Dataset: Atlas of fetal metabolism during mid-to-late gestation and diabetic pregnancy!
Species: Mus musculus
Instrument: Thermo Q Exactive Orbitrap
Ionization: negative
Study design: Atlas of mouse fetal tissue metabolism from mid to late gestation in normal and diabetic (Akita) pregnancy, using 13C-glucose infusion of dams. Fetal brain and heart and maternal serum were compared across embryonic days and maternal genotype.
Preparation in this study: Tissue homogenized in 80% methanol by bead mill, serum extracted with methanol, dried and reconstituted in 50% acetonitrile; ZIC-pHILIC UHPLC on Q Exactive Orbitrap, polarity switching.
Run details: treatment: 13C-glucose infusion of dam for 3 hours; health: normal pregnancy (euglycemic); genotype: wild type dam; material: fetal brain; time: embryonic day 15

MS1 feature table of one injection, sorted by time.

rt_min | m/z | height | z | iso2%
13.91 | 118.9407 | 1.0e5 | - | -
13.91 | 378.8419 | 2.5e4 | - | -
13.91 | 184.9511 | 2.4e4 | - | -
13.91 | 208.9334 | 2.4e4 | - | -
13.91 | 322.8468 | 1.8e4 | - | -
13.91 | 276.8466 | 1.6e4 | - | -
13.91 | 471.9598 | 1.6e4 | - | -
13.91 | 280.8593 | 1.4e4 | - | -
13.96 | 184.9305 | 2.6e4 | - | -
13.96 | 300.8524 | 1.6e4 | - | -
13.96 | 180.9507 | 1.3e4 | - | -
13.96 | 215.0460 | 1.3e4 | - | -
14.02 | 297.1519 | 1.3e4 | - | -
14.08 | 183.0276 | 8.4e4 | - | -
14.08 | 286.0122 | 1.9e4 | - | -
14.14 | 182.9902 | 9.0e4 | - | -
14.20 | 139.0054 | 2.2e4 | - | -
14.20 | 484.8777 | 1.3e4 | - | -
14.25 | 158.9239 | 1.6e5 | - | -
14.25 | 340.8385 | 1.3e5 | - | -
14.25 | 362.8207 | 5.0e4 | - | -
14.25 | 178.9138 | 2.9e4 | - | -
14.25 | 358.8366 | 2.6e4 | - | -
14.25 | 384.8024 | 1.8e4 | - | -
14.25 | 178.9018 | 1.7e4 | - | -
14.25 | 380.8183 | 1.7e4 | - | -
14.25 | 320.8610 | 1.4e4 | - | -
14.25 | 438.8151 | 1.4e4 | - | -
14.32 | 182.9551 | 7.7e4 | - | -
14.32 | 182.8961 | 7.2e4 | - | -
14.32 | 184.8920 | 2.2e4 | - | -
14.32 | 184.9366 | 1.8e4 | - | -
14.32 | 123.9449 | 1.7e4 | - | -
14.32 | 388.8904 | 1.5e4 | - | -
14.32 | 182.9417 | 1.3e4 | - | -
14.37 | 75.0072 | 2.6e5 | - | -
14.37 | 182.9298 | 4.4e4 | - | -
14.43 | 182.9376 | 7.9e4 | - | -
14.50 | 176.9406 | 3.1e4 | - | -
14.50 | 184.9890 | 2.7e4 | - | -
14.50 | 185.0281 | 2.0e4 | - | -
14.50 | 416.8320 | 1.5e4 | - | -
14.55 | 140.9640 | 1.0e5 | - | -
14.55 | 182.8986 | 5.3e4 | - | -
14.61 | 192.9181 | 2.1e4 | - | -
14.67 | 95.0039 | 1.7e4 | - | -
14.67 | 188.9532 | 1.4e4 | - | -
14.79 | 398.8228 | 7.7e4 | - | -
14.79 | 209.8918 | 2.5e4 | - | -
14.79 | 94.9690 | 1.9e4 | - | -
14.79 | 198.9075 | 1.8e4 | - | -
14.79 | 182.9816 | 1.5e4 | - | -
14.79 | 420.8047 | 1.5e4 | - | -
14.91 | 132.9827 | 1.5e4 | - | -
14.96 | 148.9603 | 2.0e4 | - | -
14.96 | 182.9787 | 1.8e4 | - | -
15.08 | 182.9873 | 7.0e4 | - | -
15.08 | 235.9524 | 6.5e4 | - | -
15.08 | 152.9697 | 1.3e4 | - | -
15.14 | 325.1830 | 2.3e4 | - | -
15.14 | 95.0034 | 1.7e4 | - | -
15.19 | 182.9300 | 4.1e4 | - | -
15.19 | 194.9387 | 2.6e4 | - | -
15.31 | 406.9008 | 1.4e5 | 1 | 12
15.31 | 430.8718 | 1.9e4 | - | -
15.37 | 268.0702 | 2.4e4 | - | -
15.37 | 172.9159 | 1.6e4 | - | -
15.48 | 206.0455 | 7.6e4 | - | -
15.48 | 182.9557 | 7.1e4 | - | -
15.54 | 184.9885 | 2.7e4 | - | -
15.54 | 182.9967 | 2.3e4 | - | -
15.60 | 75.0072 | 2.5e5 | - | -
15.60 | 414.8435 | 3.3e4 | 1 | -
15.60 | 172.9752 | 1.3e4 | - | -
15.72 | 105.9344 | 2.5e4 | - | -
15.72 | 95.0036 | 1.9e4 | - | -
15.72 | 123.9449 | 1.8e4 | - | -
15.77 | 182.8987 | 4.2e4 | - | -
15.77 | 141.9648 | 1.6e4 | - | -
15.89 | 94.9689 | 1.9e4 | - | -
15.89 | 214.9325 | 1.4e4 | - | -
15.95 | 142.9616 | 1.7e4 | - | -
16.00 | 182.9558 | 7.7e4 | - | -
16.00 | 250.0357 | 6.9e4 | - | -
16.00 | 330.9207 | 2.1e4 | - | -
16.06 | 328.9238 | 2.2e5 | - | -
16.06 | 182.9875 | 7.2e4 | - | -
16.06 | 392.8619 | 4.1e4 | 1 | -
16.12 | 94.9690 | 1.8e4 | - | -
16.18 | 134.9594 | 4.4e4 | - | -
16.23 | 313.9298 | 1.5e4 | - | -
16.29 | 332.8951 | 4.7e4 | - | -
16.35 | 252.9430 | 2.5e4 | - | -
16.35 | 198.9482 | 1.5e4 | - | -
16.41 | 329.9232 | 3.4e4 | - | -
16.41 | 280.9041 | 1.9e4 | - | -
16.47 | 182.9784 | 1.3e4 | - | -
16.52 | 156.9416 | 1.3e5 | - | -
16.52 | 183.0292 | 6.0e4 | - | -
16.52 | 305.9931 | 1.3e4 | - | -
